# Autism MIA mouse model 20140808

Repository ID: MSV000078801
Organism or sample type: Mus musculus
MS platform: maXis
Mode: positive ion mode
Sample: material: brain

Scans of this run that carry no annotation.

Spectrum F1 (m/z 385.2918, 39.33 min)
<x>63.970 258.296 279.104 295.188 315.223 342.304 345.213 349.263 380.908 383.228 383.261 385.291</x>
<relInt>16 15 16 18 16 13 15 13 10 13 25 100</relInt>

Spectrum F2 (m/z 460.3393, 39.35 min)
<x>141.090 165.092 166.090 200.165 289.138 311.241 312.232 351.246 417.294 418.183 440.318 457.305 458.342 460.336</x>
<relInt>18 19 16 22 18 18 21 22 17 19 28 44 20 100</relInt>

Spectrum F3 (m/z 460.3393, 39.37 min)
<x>165.100 305.167 348.159 355.256 361.247 365.975 370.267 390.262 404.144 439.312 440.383 441.209 457.340 460.336</x>
<relInt>13 9 12 10 11 14 9 13 10 10 10 13 11 100</relInt>

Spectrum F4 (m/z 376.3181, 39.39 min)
<x>95.094 111.113 125.128 131.051 139.144 148.043 173.113 197.135 227.242 228.243 309.207 342.243 362.284 376.316</x>
<relInt>28 30 27 29 28 27 26 28 61 26 26 26 32 100</relInt>

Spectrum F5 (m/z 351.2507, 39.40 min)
<x>155.918 184.084 237.120 240.226 279.220 292.118 304.255 308.198 312.225 313.217 331.313 349.051 349.176 351.247</x>
<relInt>23 25 44 24 19 23 37 22 21 20 26 25 26 100</relInt>

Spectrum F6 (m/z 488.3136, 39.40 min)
<x>176.988 222.909 226.949 280.947 323.280 427.247 432.185 446.261 452.805 485.279 485.385 486.266 486.344 488.314</x>
<relInt>36 43 44 41 43 55 36 39 42 38 35 41 58 100</relInt>

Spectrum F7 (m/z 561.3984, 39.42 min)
<x>330.253 373.274 393.192 415.143 439.112 460.372 478.344 494.601 502.317 529.312 559.389 559.515 559.668 561.397</x>
<relInt>3 3 2 3 2 2 2 2 3 2 4 6 3 100</relInt>

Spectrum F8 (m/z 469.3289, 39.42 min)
<x>179.102 180.108 294.317 295.310 310.233 312.343 351.343 352.277 448.320 451.319 453.332 466.328 467.336 469.333</x>
<relInt>49 29 48 31 32 29 35 45 43 41 40 85 40 100</relInt>

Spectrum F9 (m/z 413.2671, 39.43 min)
<x>138.102 162.137 175.220 189.015 271.158 301.149 347.200 370.355 371.172 373.232 377.276 380.287 411.295 413.273</x>
<relInt>35 33 46 32 35 33 35 39 38 33 38 31 46 100</relInt>

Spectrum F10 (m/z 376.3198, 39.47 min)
<x>109.098 148.040 183.100 195.125 197.113 203.172 221.116 227.241 227.270 309.273 333.226 343.257 374.271 376.320</x>
<relInt>12 19 11 12 13 12 11 19 10 10 15 12 21 100</relInt>

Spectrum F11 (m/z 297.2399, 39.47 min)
<x>154.850 158.963 162.106 223.113 226.102 226.955 270.128 285.041 294.174 295.147</x>
<relInt>60 44 33 49 46 27 31 29 52 100</relInt>

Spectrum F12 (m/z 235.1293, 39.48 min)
<x>132.959 169.034 189.880 213.007 218.081 221.110 230.078 235.132</x>
<relInt>30 14 37 30 23 37 10 100</relInt>

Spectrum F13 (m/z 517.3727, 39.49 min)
<x>127.031 201.788 309.109 357.053 360.254 463.980 475.399 502.312 514.232 514.327 515.306 515.360 515.428 517.371</x>
<relInt>13 7 10 8 10 7 9 8 8 7 8 17 8 100</relInt>

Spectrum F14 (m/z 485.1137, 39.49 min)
<x>73.065 120.965 195.083 199.089 315.166 329.155 351.245 359.272 417.204 445.258 472.819 482.262 482.334 483.354</x>
<relInt>41 49 33 46 28 33 100 33 30 31 25 41 37 61</relInt>

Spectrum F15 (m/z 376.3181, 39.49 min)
<x>131.081 149.046 199.148 211.964 240.996 261.177 299.198 307.207 333.137 357.256 374.212 374.273 374.297 376.323</x>
<relInt>17 24 17 18 18 17 24 20 17 16 23 18 20 100</relInt>

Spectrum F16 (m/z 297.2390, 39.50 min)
<x>158.959 226.953 257.797 295.164 295.195 295.246 297.242</x>
<relInt>22 37 31 34 37 16 100</relInt>

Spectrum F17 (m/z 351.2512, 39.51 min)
<x>176.095 225.105 231.069 265.277 280.890 308.990 331.321 332.294 339.360 349.190 349.233 349.264 349.300 351.252</x>
<relInt>13 11 7 10 11 10 11 11 6 18 18 9 6 100</relInt>

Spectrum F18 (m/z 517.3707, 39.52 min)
<x>165.115 166.113 178.119 199.120 281.170 337.231 351.239 352.805 455.920 479.323 514.800 515.355 515.843 517.370</x>
<relInt>7 8 9 9 7 7 6 6 8 6 7 13 8 100</relInt>

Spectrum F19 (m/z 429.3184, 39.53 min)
<x>149.094 151.085 158.960 168.792 195.147 226.949 291.201 315.957 329.303 368.315 388.160 411.303 427.292 429.318</x>
<relInt>19 15 16 25 15 19 19 15 17 18 16 18 36 100</relInt>

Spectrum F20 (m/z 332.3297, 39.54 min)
<x>165.983 169.107 190.155 226.952 240.264 241.272 266.208 289.209 292.264 303.209 330.145 330.228 330.329 332.331</x>
<relInt>26 28 21 31 26 20 27 25 21 25 25 21 28 100</relInt>

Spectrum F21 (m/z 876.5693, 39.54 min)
<x>146.983 184.078 244.149 570.464 721.913 726.506 727.499 740.571 747.492 751.537 808.584 810.582 872.532 874.550</x>
<relInt>100 45 35 36 34 36 51 41 38 48 44 38 36 41</relInt>

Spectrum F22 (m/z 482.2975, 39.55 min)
<x>217.890 283.051 292.921 297.084 300.063 341.297 416.336 441.282 451.152 464.319 479.286 479.326 480.338 482.297</x>
<relInt>44 48 49 66 46 55 43 48 47 40 42 48 49 100</relInt>

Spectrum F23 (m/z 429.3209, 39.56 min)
<x>213.042 226.953 235.189 243.128 252.895 263.218 273.025 292.978 311.305 381.319 391.277 410.320 427.286 429.317</x>
<relInt>21 18 17 21 16 17 19 22 21 17 17 16 27 100</relInt>

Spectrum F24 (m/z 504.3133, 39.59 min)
<x>162.028 176.137 226.976 237.102 269.279 295.140 311.158 376.358 462.267 501.366 502.304 502.348 502.359 504.320</x>
<relInt>57 53 45 45 52 70 58 43 54 90 52 58 76 100</relInt>

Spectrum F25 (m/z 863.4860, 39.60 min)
<x>184.072 185.075 335.208 486.923 667.424 726.507 727.509 728.518 793.502 794.476 795.481 808.546 860.471 863.488</x>
<relInt>73 36 38 40 84 100 73 38 53 43 41 43 39 39</relInt>

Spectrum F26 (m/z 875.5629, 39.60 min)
<x>146.989 184.076 215.140 284.327 545.463 619.474 621.477 625.514 748.501 803.548 804.565 808.567 811.611 871.568</x>
<relInt>44 75 44 42 41 42 42 100 55 47 66 69 47 56</relInt>

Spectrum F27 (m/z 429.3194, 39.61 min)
<x>93.067 150.138 226.952 227.966 273.228 311.295 368.335 375.236 382.010 385.153 411.327 426.317 427.189 429.319</x>
<relInt>14 15 28 14 15 15 15 15 13 13 13 15 18 100</relInt>

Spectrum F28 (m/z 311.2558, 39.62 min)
<x>71.019 134.998 138.091 159.027 180.147 201.995 207.102 242.834 242.920 272.174 292.284 293.131 309.130 309.202</x>
<relInt>38 35 40 19 29 5 32 27 27 29 33 35 100 68</relInt>

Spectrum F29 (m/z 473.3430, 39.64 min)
<x>139.113 151.072 206.056 228.131 251.962 316.887 401.255 402.274 403.265 412.699 413.325 438.307 471.790 473.340</x>
<relInt>7 6 6 7 7 7 7 12 8 6 6 6 6 100</relInt>

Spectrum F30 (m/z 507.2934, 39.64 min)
<x>98.982 184.078 231.050 317.205 321.819 327.138 381.237 448.309 449.206 493.310 504.312 504.705 504.811 507.297</x>
<relInt>24 27 21 23 26 26 28 26 25 26 35 22 45 100</relInt>
